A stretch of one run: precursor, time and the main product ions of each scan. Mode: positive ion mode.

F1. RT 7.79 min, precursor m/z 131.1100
71.9402 ... 7 | 72.9370 ... 100 | 73.0647 ... 25 | 75.0260 ... 43 | 77.9987 ... 2 | 78.9989 ... 19 |
84.0806 ... 2 | 86.0600 ... 2 | 86.0965 ... 2 | 88.0042 ... 28 | 88.0755 ... 4 | 88.1118 ... 2 |
90.9476 ... 8 | 93.0364 ... 5 | 98.9613 ... 3 | 112.9666 ... 2 | 113.9636 ... 92 | 115.9639 ... 54 |
127.9794 ... 6

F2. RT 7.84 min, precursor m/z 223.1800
67.0543 ... 6 | 73.0647 ... 8 | 95.0491 ... 10 | 97.9686 ... 3 | 113.9635 ... 5 | 129.1385 ... 17 |
137.9639 ... 4 | 141.9584 ... 8 | 149.0232 ... 100 | 150.0265 ... 9 | 177.0545 ... 13 | 182.9619 ... 3 |
223.1815 ... 3

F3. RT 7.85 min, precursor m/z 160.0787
55.9345 ... 2 | 56.9424 ... 8 | 72.9370 ... 14 | 74.0420 ... 10 | 75.0260 ... 48 | 76.0253 ... 2 |
92.0525 ... 38 | 93.0366 ... 4 | 95.0854 ... 6 | 97.9687 ... 27 | 101.0595 ... 3 | 113.0960 ... 2 |
113.9636 ... 100 | 114.9650 ... 3 | 117.0718 ... 3 | 117.9592 ... 2 | 118.0317 ... 74 | 119.0311 ... 2 |
127.9792 ... 5 | 133.0647 ... 10 | 136.0422 ... 13 | 141.9585 ... 10

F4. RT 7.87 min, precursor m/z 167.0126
59.0493 ... 4 | 73.0647 ... 12 | 84.9596 ... 100 | 93.0700 ... 2 | 105.0334 ... 2 | 105.9628 ... 7 |
107.0855 ... 6 | 108.9614 ... 3 | 109.0646 ... 2 | 111.0204 ... 5 | 121.1013 ... 3 | 124.9562 ... 5 |
125.9643 ... 4 | 125.9860 ... 5 | 126.9553 ... 3 | 126.9721 ... 5 | 142.9667 ... 6 | 149.0235 ... 10 |
149.0444 ... 4 | 149.0959 ... 4 | 149.9527 ... 2

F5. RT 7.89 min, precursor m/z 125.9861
55.0544 ... 3 | 56.9649 ... 7 | 67.0541 ... 8 | 67.9348 ... 22 | 69.0336 ... 5 | 71.0488 ... 4 |
79.0539 ... 18 | 80.9925 ... 5 | 81.0333 ... 15 | 81.0697 ... 51 | 83.0489 ... 14 | 84.9370 ... 7 |
84.9596 ... 100 | 85.0645 ... 6 | 85.9452 ... 21 | 87.0218 ... 3 | 89.9395 ... 13 | 97.0283 ... 5 |
108.9615 ... 16 | 109.0282 ... 14 | 109.0646 ... 15 | 109.1011 ... 18 | 111.0206 ... 11

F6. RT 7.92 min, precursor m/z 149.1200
59.0493 ... 60 | 65.0385 ... 5 | 73.0647 ... 100 | 74.0679 ... 5 | 80.9925 ... 5 | 84.9595 ... 5 |
87.0438 ... 4 | 89.9397 ... 13 | 93.0333 ... 4 | 104.0086 ... 13 | 105.0332 ... 10 | 112.9558 ... 4 |
113.9403 ... 4 | 113.9634 ... 4 | 121.0283 ... 41 | 122.0189 ... 10 | 130.9662 ... 17 | 131.0489 ... 5 |
132.0034 ... 33

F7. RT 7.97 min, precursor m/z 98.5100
56.9650 ... 100 | 61.0074 ... 38 | 70.0125 ... 38 | 70.9803 ... 5 | 71.0492 ... 10 | 72.9370 ... 28 |
77.9987 ... 11 | 78.9987 ... 6 | 79.0177 ... 14 | 79.0541 ... 10 | 81.0697 ... 37 | 82.9965 ... 3 |
86.0253 ... 3 | 87.0039 ... 10 | 88.0039 ... 15 | 90.9473 ... 8

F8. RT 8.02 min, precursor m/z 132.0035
72.9370 ... 100 | 73.0648 ... 14 | 73.9375 ... 2 | 75.0260 ... 24 | 78.9989 ... 12 | 79.9965 ... 7 |
84.9944 ... 3 | 86.0963 ... 2 | 87.0440 ... 10 | 88.0040 ... 21 | 89.0018 ... 13 | 90.9475 ... 7 |
91.0541 ... 5 | 93.0365 ... 2 | 98.9611 ... 5 | 105.0697 ... 8 | 113.9635 ... 68 | 115.9638 ... 41 |
117.9594 ... 21

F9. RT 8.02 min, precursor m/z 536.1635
55.9354 ... 5 | 73.0467 ... 14 | 79.8938 ... 5 | 85.0278 ... 7 | 103.0386 ... 7 | 105.8454 ... 7 |
149.0446 ... 60 | 213.1129 ... 10 | 224.8066 ... 7 | 235.0697 ... 7 | 281.0504 ... 100 | 299.0619 ... 44 |
344.9749 ... 15

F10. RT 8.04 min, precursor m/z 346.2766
75.0261 ... 100 | 76.0257 ... 2 | 89.0415 ... 2 | 93.0368 ... 8 | 117.0731 ... 16 | 211.0759 ... 4 |
230.2121 ... 6 | 242.2300 ... 7 | 286.2194 ... 68 | 287.2230 ... 9 | 304.2302 ... 32 | 305.2322 ... 2

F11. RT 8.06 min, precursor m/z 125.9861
56.9649 ... 7 | 59.9854 ... 3 | 67.0540 ... 16 | 67.9347 ... 19 | 69.0334 ... 7 | 71.0489 ... 4 |
79.0540 ... 25 | 80.9924 ... 5 | 81.0332 ... 15 | 81.0698 ... 61 | 83.0487 ... 6 | 84.9377 ... 4 |
84.9596 ... 100 | 85.0645 ... 6 | 85.9453 ... 16 | 89.9395 ... 7 | 107.0853 ... 6 | 108.9615 ... 8 |
109.0285 ... 21 | 109.0648 ... 15 | 109.1011 ... 26 | 111.0205 ... 9

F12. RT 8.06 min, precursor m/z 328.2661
75.0260 ... 84 | 93.0365 ... 4 | 98.9841 ... 100 | 117.0729 ... 12 | 167.1539 ... 3 | 190.8749 ... 3 |
218.8657 ... 3 | 240.8418 ... 3 | 246.8618 ... 4 | 286.2187 ... 15

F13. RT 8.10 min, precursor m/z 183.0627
56.9424 ... 6 | 72.9370 ... 12 | 95.0487 ... 3 | 97.9686 ... 29 | 98.9839 ... 4 | 105.0332 ... 2 |
113.9635 ... 100 | 127.9792 ... 5 | 141.9584 ... 32

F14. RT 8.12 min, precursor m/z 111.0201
55.0543 ... 4 | 56.9650 ... 70 | 61.0074 ... 69 | 67.0540 ... 2 | 69.0698 ... 19 | 70.0125 ... 100 |
70.9804 ... 4 | 72.9371 ... 18 | 75.0259 ... 3 | 77.9986 ... 16 | 78.9988 ... 59 | 79.0177 ... 29 |
79.9964 ... 18 | 82.9963 ... 4 | 83.9968 ... 4 | 86.0066 ... 4 | 86.0257 ... 3 | 87.0040 ... 18 |
88.0040 ... 61 | 89.0017 ... 28 | 90.9476 ... 3 | 91.0541 ... 4 | 93.0697 ... 9 | 95.0118 ... 8 |
97.0090 ... 3 | 97.9533 ... 5 | 98.9612 ... 14 | 100.9566 ... 4

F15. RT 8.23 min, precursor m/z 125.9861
50.0059 ... 2 | 67.0541 ... 14 | 67.9348 ... 19 | 69.0334 ... 5 | 71.0490 ... 5 | 79.0540 ... 25 |
80.9921 ... 4 | 81.0333 ... 8 | 81.0698 ... 46 | 83.0490 ... 12 | 84.9374 ... 5 | 84.9596 ... 100 |
85.0645 ... 7 | 85.9453 ... 14 | 89.9398 ... 7 | 97.0648 ... 3 | 97.1010 ... 4 | 97.8577 ... 3 |
107.0852 ... 6 | 108.0884 ... 3 | 108.9611 ... 6 | 109.0281 ... 8 | 109.0647 ... 16 | 109.1010 ... 23 |
109.9186 ... 3 | 111.0203 ... 8

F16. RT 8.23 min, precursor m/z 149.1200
59.0493 ... 52 | 65.0385 ... 4 | 73.0647 ... 100 | 74.0678 ... 2 | 80.9923 ... 4 | 87.0439 ... 5 |
89.9400 ... 7 | 93.0332 ... 5 | 96.0333 ... 7 | 104.0087 ... 9 | 105.0328 ... 8 | 113.9634 ... 2 |
121.0283 ... 33 | 122.0192 ... 8 | 130.9661 ... 10 | 132.0036 ... 21

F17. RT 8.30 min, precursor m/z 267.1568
83.0853 ... 2 | 92.8683 ... 2 | 98.9843 ... 18 | 111.0804 ... 2 | 113.9633 ... 3 | 129.0698 ... 3 |
130.0499 ... 2 | 131.0853 ... 7 | 157.0857 ... 6 | 159.0801 ... 14 | 161.0958 ... 6 | 177.0916 ... 11 |
187.0752 ... 15 | 189.0901 ... 5 | 194.9695 ... 1 | 195.1012 ... 17 | 200.8342 ... 2 | 202.8947 ... 2 |
204.0777 ... 3 | 213.1119 ... 9 | 216.0793 ... 2 | 219.1012 ... 3 | 231.1015 ... 6 | 231.1224 ... 3 |
242.7984 ... 2 | 249.1121 ... 64 | 250.1140 ... 4 | 267.1564 ... 100

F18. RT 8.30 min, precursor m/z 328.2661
64.0970 ... 2 | 75.0260 ... 79 | 93.0363 ... 5 | 98.9841 ... 100 | 117.0730 ... 7 | 218.8671 ... 3 |
236.8786 ... 3 | 245.9329 ... 3 | 246.8618 ... 5 | 286.2202 ... 5

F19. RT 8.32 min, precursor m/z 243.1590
59.0493 ... 36 | 67.0544 ... 5 | 70.9578 ... 7 | 81.0699 ... 6 | 89.9397 ... 10 | 95.0289 ... 5 |
96.9609 ... 41 | 107.0854 ... 7 | 112.9556 ... 9 | 113.9636 ... 9 | 114.9715 ... 18 | 124.9667 ... 5 |
125.0965 ... 5 | 128.9505 ... 41 | 130.0073 ... 8 | 130.9664 ... 100 | 148.9576 ... 6 | 161.0113 ... 5 |
181.0485 ... 9

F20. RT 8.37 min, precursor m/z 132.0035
61.0074 ... 3 | 70.0126 ... 3 | 72.9371 ... 100 | 73.0646 ... 19 | 75.0260 ... 25 | 78.9989 ... 32 |
79.9965 ... 16 | 83.9968 ... 4 | 86.0962 ... 4 | 86.9527 ... 2 | 87.0439 ... 8 | 88.0042 ... 39 |
89.0019 ... 20 | 90.9476 ... 9 | 91.0538 ... 4 | 96.0093 ... 2 | 98.9612 ... 7 | 100.9571 ... 2 |
105.0697 ... 11 | 113.9636 ... 66 | 115.9640 ... 79 | 117.9593 ... 38 | 129.9795 ... 3

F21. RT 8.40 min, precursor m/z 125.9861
56.9648 ... 6 | 65.0385 ... 4 | 67.0542 ... 7 | 67.9348 ... 21 | 69.0696 ... 7 | 79.0541 ... 21 |
81.0335 ... 13 | 81.0698 ... 50 | 83.0490 ... 4 | 84.9375 ... 7 | 84.9596 ... 100 | 85.0281 ... 4 |
85.0644 ... 7 | 85.9452 ... 7 | 89.9397 ... 5 | 99.0803 ... 4 | 107.0853 ... 4 | 108.9613 ... 15 |
109.0283 ... 8 | 109.0646 ... 18 | 109.1012 ... 36 | 111.0203 ... 14

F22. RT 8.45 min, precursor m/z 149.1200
59.0493 ... 49 | 65.0385 ... 4 | 73.0646 ... 100 | 74.0678 ... 3 | 87.0275 ... 3 | 87.0438 ... 5 |
89.9397 ... 7 | 93.0334 ... 5 | 96.0330 ... 6 | 104.0085 ... 11 | 105.0328 ... 9 | 121.0282 ... 33 |
122.0189 ... 8 | 130.9663 ... 10 | 131.0488 ... 3 | 132.0033 ... 24

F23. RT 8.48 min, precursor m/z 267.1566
53.9089 ... 2 | 59.0492 ... 2 | 66.9664 ... 2 | 79.0892 ... 2 | 98.9841 ... 17 | 99.0438 ... 2 |
113.9633 ... 2 | 159.0812 ... 3 | 177.0910 ... 19 | 195.1017 ... 25 | 206.0517 ... 3 | 249.1120 ... 11 |
267.1565 ... 100

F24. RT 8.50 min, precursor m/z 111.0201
55.0544 ... 4 | 56.9650 ... 92 | 61.0074 ... 89 | 67.0542 ... 3 | 68.9934 ... 9 | 69.0698 ... 21 |
70.0126 ... 100 | 70.9803 ... 4 | 72.9370 ... 23 | 74.9375 ... 4 | 77.0201 ... 3 | 77.9986 ... 24 |
78.9989 ... 53 | 79.0178 ... 36 | 79.9964 ... 20 | 82.9962 ... 4 | 83.9965 ... 10 | 86.0065 ... 4 |
86.0255 ... 5 | 87.0041 ... 19 | 88.0042 ... 68 | 89.0018 ... 29 | 91.0540 ... 4 | 93.0697 ... 9 |
95.0119 ... 10 | 97.0093 ... 4 | 97.9534 ... 3 | 98.9612 ... 18

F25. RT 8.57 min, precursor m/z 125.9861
55.0544 ... 6 | 56.9649 ... 5 | 67.0542 ... 15 | 67.9349 ... 15 | 69.0334 ... 7 | 69.0699 ... 4 |
79.0541 ... 22 | 80.9925 ... 4 | 81.0333 ... 13 | 81.0697 ... 66 | 83.0489 ... 5 | 84.9374 ... 7 |
84.9596 ... 100 | 85.0282 ... 5 | 85.0647 ... 4 | 85.9454 ... 7 | 89.9397 ... 4 | 107.0854 ... 7 |
108.9611 ... 6 | 109.0286 ... 7 | 109.0649 ... 7 | 109.1011 ... 19 | 111.0205 ... 16

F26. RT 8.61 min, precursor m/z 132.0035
56.9649 ... 3 | 61.0073 ... 2 | 72.9371 ... 100 | 73.0648 ... 19 | 75.0260 ... 28 | 78.9989 ... 35 |
79.9966 ... 20 | 83.9967 ... 3 | 86.0600 ... 4 | 86.0961 ... 2 | 87.0440 ... 10 | 88.0041 ... 46 |
89.0018 ... 26 | 90.9474 ... 8 | 91.0543 ... 4 | 95.0117 ... 4 | 98.9612 ... 4 | 100.0138 ... 3 |
103.0541 ... 2 | 105.0698 ... 11 | 113.9636 ... 72 | 114.9663 ... 2 | 115.0757 ... 2 | 115.9640 ... 83 |
117.9593 ... 45 | 127.9788 ... 2

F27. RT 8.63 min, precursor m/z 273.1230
80.0697 ... 13 | 96.9607 ... 83 | 114.9717 ... 29 | 124.0403 ... 16 | 128.9506 ... 78 | 147.0386 ... 14 |
153.9294 ... 12 | 158.9615 ... 63 | 230.0811 ... 21 | 256.0963 ... 26 | 273.1230 ... 100

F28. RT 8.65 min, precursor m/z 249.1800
96.9608 ... 3 | 101.0597 ... 3 | 114.0910 ... 3 | 118.0776 ... 24 | 129.0695 ... 3 | 131.0854 ... 9 |
133.0646 ... 5 | 133.1009 ... 4 | 150.0672 ... 3 | 157.0643 ... 4 | 158.9613 ... 4 | 159.0802 ... 21 |
160.1245 ... 7 | 161.0958 ... 100 | 162.1000 ... 6 | 171.0804 ... 3 | 176.1193 ... 8 | 187.0753 ... 17 |
189.0909 ... 9 | 199.0749 ... 3 | 204.0782 ... 10 | 216.0779 ... 4 | 221.1174 ... 6 | 231.1019 ... 11

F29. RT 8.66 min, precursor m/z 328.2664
50.0714 ... 2 | 75.0260 ... 74 | 81.0701 ... 3 | 93.0369 ... 4 | 98.9841 ... 100 | 117.0727 ... 13 |
223.0699 ... 3 | 232.8392 ... 4 | 246.8614 ... 5 | 253.1554 ... 4 | 264.8721 ... 3 | 269.7761 ... 3 |
286.2173 ... 11 | 304.3320 ... 3 | 313.7750 ... 3

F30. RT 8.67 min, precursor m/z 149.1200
59.0494 ... 59 | 65.0387 ... 6 | 73.0647 ... 100 | 74.0680 ... 4 | 80.9924 ... 3 | 87.0276 ... 4 |
87.0439 ... 4 | 89.9399 ... 6 | 91.0543 ... 3 | 93.0331 ... 5 | 96.0330 ... 7 | 104.0087 ... 9 |
105.0328 ... 9 | 113.9637 ... 3 | 121.0284 ... 39 | 122.0191 ... 8 | 122.0317 ... 3 | 130.9662 ... 7 |
131.0490 ... 5 | 132.0034 ... 27 | 145.0173 ... 4

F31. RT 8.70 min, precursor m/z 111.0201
55.0544 ... 3 | 56.9650 ... 85 | 61.0074 ... 91 | 67.0541 ... 2 | 69.0698 ... 15 | 70.0126 ... 100 |
70.9803 ... 5 | 72.9370 ... 20 | 74.9374 ... 3 | 77.0202 ... 7 | 77.9986 ... 17 | 78.9989 ... 45 |
79.0178 ... 36 | 79.9965 ... 16 | 83.0489 ... 3 | 83.9967 ... 4 | 87.0038 ... 19 | 88.0041 ... 59 |
89.0018 ... 27 | 91.0538 ... 3 | 93.0696 ... 8 | 95.0118 ... 8 | 97.0094 ... 4 | 97.9534 ... 2 |
98.9612 ... 15

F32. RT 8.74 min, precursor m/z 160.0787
56.9422 ... 6 | 72.9370 ... 14 | 74.0419 ... 5 | 75.0259 ... 33 | 92.0524 ... 26 | 95.0853 ... 7 |
97.9686 ... 21 | 101.0594 ... 5 | 113.9635 ... 100 | 117.0700 ... 6 | 117.9591 ... 4 | 118.0316 ... 52 |
119.9575 ... 4 | 127.9792 ... 5 | 133.0647 ... 23 | 136.0419 ... 9 | 141.9582 ... 9

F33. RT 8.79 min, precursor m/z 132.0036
61.0072 ... 2 | 72.9370 ... 63 | 73.0647 ... 15 | 75.0259 ... 19 | 78.9989 ... 41 | 79.9965 ... 20 |
83.9965 ... 6 | 84.9943 ... 3 | 86.0960 ... 3 | 87.0438 ... 12 | 88.0041 ... 57 | 89.0018 ... 26 |
90.9474 ... 3 | 91.0539 ... 3 | 95.0117 ... 2 | 97.0092 ... 3 | 97.9530 ... 3 | 98.9611 ... 9 |
100.0137 ... 3 | 100.9566 ... 3 | 105.0696 ... 9 | 113.9635 ... 45 | 115.9639 ... 100 | 117.9593 ... 45 |
127.9640 ... 2 | 129.9795 ... 3

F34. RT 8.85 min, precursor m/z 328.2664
53.0107 ... 2 | 64.0237 ... 2 | 75.0260 ... 74 | 79.9705 ... 2 | 89.0416 ... 3 | 93.0364 ... 4 |
98.0737 ... 2 | 98.9841 ... 100 | 109.0647 ... 3 | 117.0729 ... 17 | 130.0817 ... 2 | 137.0600 ... 4 |
233.0355 ... 4 | 236.8785 ... 3 | 286.2188 ... 10 | 311.0919 ... 5

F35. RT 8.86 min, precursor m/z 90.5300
55.0544 ... 3 | 56.9650 ... 100 | 61.0073 ... 15 | 65.0386 ... 25 | 70.0124 ... 7 | 72.0447 ... 3 |
72.0806 ... 24 | 75.9481 ... 3 | 79.0178 ... 4

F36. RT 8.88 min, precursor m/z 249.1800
114.0912 ... 4 | 118.0775 ... 24 | 128.9507 ... 3 | 133.1012 ... 4 | 158.9613 ... 3 | 160.1244 ... 8 |
161.0959 ... 100 | 162.0984 ... 8 | 176.1195 ... 9

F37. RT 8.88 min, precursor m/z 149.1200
59.0494 ... 55 | 65.0384 ... 5 | 73.0648 ... 100 | 87.0277 ... 5 | 87.0438 ... 4 | 89.9395 ... 2 |
93.0335 ... 4 | 96.0330 ... 8 | 104.0086 ... 10 | 105.0326 ... 8 | 105.0387 ... 4 | 121.0284 ... 36 |
122.0192 ... 6 | 130.9662 ... 6 | 132.0034 ... 20

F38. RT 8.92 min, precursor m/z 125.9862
56.9649 ... 7 | 67.0543 ... 7 | 67.9348 ... 10 | 71.0490 ... 5 | 79.0539 ... 24 | 81.0337 ... 5 |
81.0698 ... 69 | 83.0488 ... 7 | 84.9374 ... 9 | 84.9596 ... 100 | 85.0282 ... 5 | 85.0647 ... 5 |
85.9453 ... 11 | 97.0282 ... 6 | 97.0643 ... 5 | 99.0802 ... 6 | 107.0853 ... 7 | 108.9615 ... 10 |
109.0284 ... 6 | 109.0648 ... 20 | 109.1011 ... 11 | 109.1092 ... 5 | 111.0205 ... 21 | 111.9315 ... 4

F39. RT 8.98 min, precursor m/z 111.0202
56.9650 ... 95 | 57.9347 ... 2 | 61.0075 ... 89 | 67.0541 ... 2 | 68.9934 ... 4 | 69.0698 ... 18 |
70.0126 ... 100 | 70.9579 ... 3 | 70.9802 ... 3 | 72.9370 ... 18 | 77.0203 ... 4 | 77.9987 ... 23 |
78.9989 ... 45 | 79.0178 ... 36 | 79.9965 ... 10 | 83.0488 ... 3 | 83.9966 ... 4 | 87.0041 ... 25 |
88.0042 ... 57 | 89.0017 ... 23 | 90.9474 ... 5 | 91.0539 ... 2 | 93.0016 ... 2 | 93.0698 ... 5 |
98.9614 ... 18 | 100.9570 ... 3

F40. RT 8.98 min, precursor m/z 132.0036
61.0073 ... 3 | 69.9936 ... 2 | 70.0124 ... 3 | 72.9370 ... 56 | 73.0647 ... 18 | 75.0259 ... 16 |
78.9989 ... 41 | 79.9966 ... 18 | 83.9965 ... 4 | 86.0963 ... 3 | 87.0438 ... 10 | 88.0041 ... 46 |
89.0018 ... 18 | 90.9474 ... 4 | 91.0540 ... 4 | 95.0114 ... 3 | 98.9612 ... 7 | 100.0137 ... 2 |
105.0696 ... 6 | 113.9636 ... 42 | 115.9640 ... 100 | 116.9672 ... 2 | 117.9595 ... 42 | 127.9638 ... 3 |
129.9793 ... 3

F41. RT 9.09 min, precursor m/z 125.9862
55.0543 ... 5 | 58.9571 ... 4 | 67.0541 ... 11 | 67.9348 ... 18 | 79.0541 ... 26 | 81.0332 ... 6 |
81.0698 ... 68 | 83.0489 ... 10 | 84.9374 ... 12 | 84.9597 ... 100 | 85.0646 ... 7 | 85.9452 ... 8 |
107.0853 ... 7 | 108.9613 ... 8 | 109.0280 ... 7 | 109.0648 ... 11 | 109.1011 ... 28 | 111.0200 ... 11

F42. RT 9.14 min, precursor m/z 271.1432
55.9346 ... 8 | 89.9394 ... 6 | 96.9606 ... 76 | 114.9713 ... 23 | 117.9349 ... 9 | 128.9507 ... 55 |
137.0597 ... 6 | 158.9609 ... 90 | 211.0751 ... 7 | 214.0741 ... 24 | 250.7513 ... 8 | 271.1441 ... 100

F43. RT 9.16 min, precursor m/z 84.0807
55.0544 ... 18 | 84.0806 ... 100

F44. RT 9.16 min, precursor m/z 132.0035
60.0444 ... 2 | 61.0073 ... 2 | 70.0126 ... 3 | 72.9370 ... 47 | 73.0647 ... 15 | 75.0261 ... 16 |
78.9988 ... 32 | 79.9965 ... 21 | 83.9965 ... 3 | 87.0440 ... 12 | 88.0041 ... 48 | 89.0018 ... 23 |
90.9477 ... 3 | 91.0542 ... 2 | 95.0121 ... 3 | 97.0095 ... 5 | 98.9613 ... 10 | 101.0104 ... 2 |
103.0542 ... 2 | 105.0697 ... 7 | 113.9636 ... 38 | 115.9639 ... 100 | 117.9594 ... 49 | 127.9642 ... 3 |
129.9798 ... 4

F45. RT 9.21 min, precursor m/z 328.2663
75.0261 ... 67 | 77.9275 ... 3 | 98.9841 ... 100 | 117.0729 ... 5 | 137.0603 ... 4 | 157.0834 ... 14 |
177.1590 ... 4 | 233.0385 ... 4

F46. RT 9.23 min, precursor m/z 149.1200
59.0493 ... 51 | 65.0385 ... 5 | 73.0647 ... 100 | 87.0279 ... 3 | 87.0438 ... 4 | 93.0332 ... 4 |
96.0329 ... 10 | 104.0084 ... 5 | 105.0324 ... 7 | 121.0283 ... 30 | 121.0390 ... 4 | 122.0191 ... 4 |
132.0034 ... 12 | 145.0171 ... 5

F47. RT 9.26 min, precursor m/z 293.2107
105.0181 ... 3 | 111.0076 ... 3 | 115.0389 ... 21 | 129.0181 ... 16 | 133.0494 ... 3 | 139.0026 ... 2 |
157.0495 ... 100

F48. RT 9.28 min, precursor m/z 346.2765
75.0259 ... 100 | 89.0416 ... 5 | 93.0365 ... 7 | 117.0729 ... 17 | 230.2124 ... 2 | 242.2304 ... 5 |
286.2192 ... 57 | 287.2235 ... 7 | 304.2296 ... 25 | 305.2339 ... 2

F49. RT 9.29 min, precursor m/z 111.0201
55.0543 ... 3 | 56.9650 ... 89 | 61.0074 ... 84 | 67.0542 ... 3 | 69.0697 ... 15 | 70.0125 ... 100 |
70.9800 ... 3 | 72.9370 ... 31 | 77.9986 ... 34 | 78.9988 ... 50 | 79.0176 ... 54 | 79.9965 ... 19 |
82.9962 ... 5 | 83.0488 ... 6 | 83.9966 ... 3 | 86.0255 ... 6 | 87.0039 ... 24 | 88.0041 ... 73 |
89.0017 ... 21 | 90.9475 ... 5 | 91.0542 ... 4 | 93.0697 ... 12 | 95.0118 ... 6 | 96.0094 ... 4 |
97.0093 ... 12 | 97.9532 ... 5 | 98.9611 ... 16 | 99.9489 ... 3

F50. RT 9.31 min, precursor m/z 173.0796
59.0492 ... 3 | 67.0543 ... 16 | 72.9369 ... 2 | 81.0697 ... 2 | 83.0491 ... 3 | 89.9399 ... 2 |
95.0852 ... 7 | 100.9560 ... 2 | 104.0087 ... 24 | 109.1011 ... 37 | 110.1044 ... 2 | 111.0437 ... 7 |
112.9558 ... 2 | 113.9403 ... 6 | 113.9635 ... 8 | 122.0192 ... 18 | 126.9717 ... 3 | 130.9661 ... 21 |
131.9299 ... 10 | 132.0034 ... 100 | 132.0806 ... 3 | 150.0140 ... 12 | 155.0706 ... 11 | 173.0788 ... 38

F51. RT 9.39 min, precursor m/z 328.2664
63.9426 ... 2 | 73.9783 ... 3 | 75.0261 ... 61 | 80.0672 ... 4 | 93.0368 ... 4 | 98.9841 ... 100 |
117.0731 ... 4 | 136.9205 ... 3 | 174.9160 ... 4 | 241.0846 ... 4 | 286.2225 ... 5

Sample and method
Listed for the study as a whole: Bacteria, Fungi
Acquired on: Q Exactive Plus
Method: reverse phase LC-MS/MS, Q Exactive Plus
Extract: ethanol swab extract
Material: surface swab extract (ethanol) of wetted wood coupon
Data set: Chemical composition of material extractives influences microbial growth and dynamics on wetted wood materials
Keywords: metabolomics, built environment, wood
Accession: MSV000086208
